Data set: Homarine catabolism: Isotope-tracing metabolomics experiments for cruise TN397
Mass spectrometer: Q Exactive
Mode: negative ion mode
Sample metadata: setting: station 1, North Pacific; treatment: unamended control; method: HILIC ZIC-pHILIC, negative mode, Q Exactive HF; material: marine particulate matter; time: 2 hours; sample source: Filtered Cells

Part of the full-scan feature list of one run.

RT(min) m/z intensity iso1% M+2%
15.06 184.976 1.0e5 - -
15.06 125.071 4.5e4 - -
15.07 283.265 8.6e4 - -
15.09 214.082 1.4e5 - -
15.10 191.019 1.5e5 - -
15.13 118.941 1.7e5 - -
15.13 111.008 5.3e4 - -
15.17 171.138 5.0e4 - -
15.18 140.965 4.4e4 - -
15.20 120.056 4.6e5 - -
15.20 115.014 6.7e4 - -
15.20 118.004 5.5e4 - -
15.21 95.979 1.8e5 - -
15.21 128.967 1.3e5 - -
15.21 116.034 7.1e4 - -
15.21 103.998 5.5e4 - -
15.21 237.124 4.6e4 - -
15.23 123.067 5.8e4 - -
15.28 76.990 1.9e5 - -
15.28 94.963 4.8e4 - -
15.29 94.004 1.3e5 - -
15.29 97.003 5.9e4 - -
15.29 88.039 4.3e4 - -
15.31 112.998 1.7e5 - -
15.31 210.059 1.6e5 - -
15.31 203.093 7.8e4 - -
15.31 176.046 6.4e4 - -
15.31 141.066 6.3e4 - -
15.31 200.058 6.3e4 - -
15.31 61.004 6.0e4 - -
15.31 126.030 5.5e4 - -
15.31 131.044 5.4e4 - -
15.31 147.056 4.6e4 - -
15.32 215.074 1.2e5 - -
15.32 93.020 6.5e4 - -
15.32 180.077 5.7e4 - -
15.32 85.003 5.0e4 - -
15.34 61.001 4.3e5 - -
15.34 213.074 1.3e5 - -
15.34 141.001 1.0e5 - -
15.34 68.024 7.2e4 - -
15.34 99.008 4.3e4 - -
15.36 137.054 5.5e4 - -
15.36 122.071 4.8e4 - -
15.36 149.035 4.7e4 - -
15.36 141.030 4.2e4 - -
15.37 214.081 9.9e4 - -
15.37 123.030 5.2e4 - -
15.37 210.908 5.0e4 - -
15.37 238.879 4.4e4 - -
15.39 82.960 7.2e4 - -
15.39 124.059 6.1e4 - -
15.39 119.043 4.4e4 - -
15.39 188.094 4.2e4 - -
15.42 211.912 4.4e4 - -
15.44 143.035 6.9e4 - -
15.45 183.067 1.1e5 - -
15.45 162.078 8.5e4 - -
15.45 147.030 8.1e4 - -
15.45 96.019 7.7e4 - -
15.45 196.062 7.2e4 - -
15.45 179.057 6.8e4 - -
15.45 149.054 6.3e4 - -
15.45 61.043 5.7e4 - -
15.45 177.041 5.6e4 - -
15.45 122.024 5.4e4 - -
15.45 176.057 5.0e4 - -
15.45 126.019 5.0e4 - -
15.45 155.045 4.6e4 - -
15.45 239.105 4.3e4 - -
15.45 243.100 4.2e4 - -
15.47 85.040 6.0e4 - -
15.47 168.041 4.5e4 - -
15.47 185.046 4.4e4 - -
15.48 238.870 5.1e4 - -
15.48 149.082 4.2e4 - -
15.50 194.930 8.5e4 - -
15.50 228.070 6.6e4 - -
15.51 176.932 7.2e4 - -
15.51 169.051 5.6e4 - -
15.51 162.030 5.4e4 - -
15.51 237.124 5.0e4 - -
15.55 107.037 1.1e5 - -
15.55 228.089 8.0e4 - -
15.55 80.024 5.7e4 - -
15.55 172.051 5.3e4 - -
15.55 92.013 4.7e4 - -
15.58 132.039 4.8e4 - -
15.59 61.017 5.6e5 - -
15.63 61.036 1.2e5 - -
15.63 61.037 8.5e4 - -
15.63 205.073 6.4e4 - -
15.63 243.100 5.8e4 - -
15.63 139.062 4.3e4 - -
15.64 240.871 6.4e4 - -
15.66 117.018 1.4e5 - -
15.67 175.024 2.6e5 - -
15.69 61.027 7.9e4 - -
15.69 92.959 6.6e4 - -
15.69 167.057 5.2e4 - -
15.72 211.913 4.9e4 - -
15.74 129.055 7.1e4 - -
15.75 198.078 1.2e5 - -
15.75 199.073 5.6e4 - -
15.75 93.000 4.8e4 - -
15.75 138.937 4.1e4 - -
15.77 93.028 7.3e4 - -
15.77 68.024 5.8e4 - -
15.77 226.899 4.6e4 - -
15.77 172.051 4.2e4 - -
15.78 125.071 5.2e4 - -
15.81 123.030 4.7e4 - -
15.85 143.107 1.5e5 - -
15.85 97.972 4.6e4 - -
15.86 203.093 4.2e4 - -
15.91 76.987 5.2e5 - -
15.91 155.035 6.1e4 - -
15.94 61.027 9.3e4 - -
16.00 90.009 4.9e5 - -
16.00 116.024 2.3e5 - -
16.00 199.062 5.6e4 - -
16.00 146.046 5.4e4 - -
16.00 172.051 4.8e4 - -
16.00 187.098 4.6e4 - -
16.02 86.024 5.0e5 - -
16.02 84.044 5.4e4 - -
16.03 107.024 4.5e5 - -
16.03 65.997 3.7e5 - -
16.03 146.035 1.9e5 - -
16.03 140.046 1.4e5 - -
16.03 98.035 1.3e5 - -
16.03 135.030 1.3e5 - -
16.03 117.020 1.2e5 - -
16.03 147.030 7.9e4 - -
16.03 115.014 7.8e4 - -
16.03 213.089 7.2e4 - -
16.03 85.040 7.2e4 - -
16.03 230.105 5.7e4 - -
16.05 118.040 5.3e5 - -
16.05 133.051 5.2e5 7 -
16.05 150.066 4.6e5 - -
16.05 157.051 4.3e5 - -
16.05 108.019 4.0e5 - -
16.05 159.067 3.8e5 17 -
16.05 171.067 3.7e5 - -
16.05 121.040 3.6e5 - -
16.05 175.062 3.5e5 - -
16.05 147.067 3.3e5 - -
16.05 138.066 3.2e5 - -
16.05 69.008 3.0e5 - -
16.05 162.067 2.8e5 - -
16.05 186.078 2.8e5 - -
16.05 76.003 2.6e5 - -
16.05 144.056 2.5e5 - -
16.05 177.078 2.4e5 - -
16.05 189.078 2.3e5 - -
16.05 149.046 2.3e5 - -
16.05 113.035 2.2e5 - -
16.05 84.019 2.2e5 - -
16.05 173.083 2.0e5 - -
16.05 146.072 1.9e5 - -
16.05 160.051 1.8e5 - -
16.05 161.046 1.8e5 - -
16.05 134.071 1.6e5 - -
16.05 202.073 1.5e5 - -
16.05 198.078 1.5e5 - -
16.05 133.040 1.5e5 - -
16.05 160.062 1.5e5 - -
16.05 164.046 1.4e5 - -
16.05 104.024 1.4e5 - -
16.05 139.050 1.4e5 - -
16.05 166.062 1.3e5 - -
16.05 112.039 1.3e5 - -
16.05 94.040 1.2e5 - -
16.05 119.060 1.1e5 - -
16.05 72.992 1.1e5 - -
16.05 185.083 1.0e5 - -
16.05 178.062 9.7e4 - -
16.05 151.062 9.0e4 - -
16.05 119.035 8.9e4 - -
16.05 193.073 8.6e4 - -
16.05 80.024 8.4e4 - -
16.05 158.072 8.2e4 - -
16.05 116.034 8.1e4 - -
16.05 93.020 8.0e4 - -
16.05 154.061 8.0e4 - -
16.05 143.035 7.5e4 - -
16.05 205.073 7.4e4 - -
16.05 176.082 7.3e4 - -
16.05 162.030 7.1e4 - -
16.05 190.062 6.2e4 - -
16.05 141.030 5.8e4 - -
16.05 125.071 5.2e4 - -
16.05 203.057 5.1e4 - -
16.05 153.030 5.1e4 - -
16.05 126.019 4.8e4 - -
16.06 134.894 5.2e5 - -
16.06 166.054 2.4e5 - -
16.06 97.958 2.1e5 - -
16.06 118.941 2.1e5 - -
